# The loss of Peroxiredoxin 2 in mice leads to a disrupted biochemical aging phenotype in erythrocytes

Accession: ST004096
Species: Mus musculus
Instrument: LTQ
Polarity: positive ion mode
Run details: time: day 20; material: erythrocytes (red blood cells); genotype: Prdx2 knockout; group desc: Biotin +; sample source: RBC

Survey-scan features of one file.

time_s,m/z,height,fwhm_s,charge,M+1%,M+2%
333,616.4,2.0e4,4,-,-,-
333,561.4,1.9e4,10,-,-,-
333,249.2,1.5e4,7,-,-,-
333,853.5,1.5e4,4,-,-,-
333,676.4,1.4e4,4,-,-,-
333,337.2,6.2e4,3,-,-,-
333,622.3,5.6e4,7,-,-,-
333,802.5,5.2e4,5,1,43,-
333,780.4,5.0e4,7,1,48,-
333,663.3,5.0e4,5,1,65,-
333,335.3,4.6e4,4,-,-,-
333,820.6,4.4e4,4,-,-,-
333,682.1,4.1e4,3,-,-,-
333,698.2,4.0e4,3,-,-,-
333,315.2,4.0e4,5,-,-,-
333,728.5,3.9e4,2,1,38,-
333,483.5,3.7e4,4,-,-,-
333,680.9,3.6e4,3,-,-,-
333,807.3,3.5e4,3,-,-,-
333,378.3,3.5e4,2,-,-,-
333,468.4,2.9e4,4,-,-,-
333,861.3,2.9e4,3,1,66,-
333,902.4,2.7e4,2,-,-,-
333,841.6,2.6e4,6,-,-,-
333,823.7,2.5e4,11,-,-,-
333,358.3,2.5e4,3,-,-,-
333,685.4,2.2e4,5,-,-,-
333,510.2,2.2e4,2,-,-,-
333,289.2,1.7e4,7,-,-,-
333,886.3,1.6e4,9,-,-,-
333,884.8,1.6e4,4,-,-,-
333,629.6,1.5e4,3,-,-,-
333,924.3,1.5e4,5,-,-,-
333,627.6,1.4e4,5,-,-,-
333,892.3,1.3e4,7,-,-,-
333,424.2,6.2e4,3,-,-,-
333,755.8,5.8e4,4,-,-,-
333,665.5,5.3e4,4,-,-,-
333,473.3,3.3e4,6,-,-,-
333,517.6,3.2e4,4,-,-,-
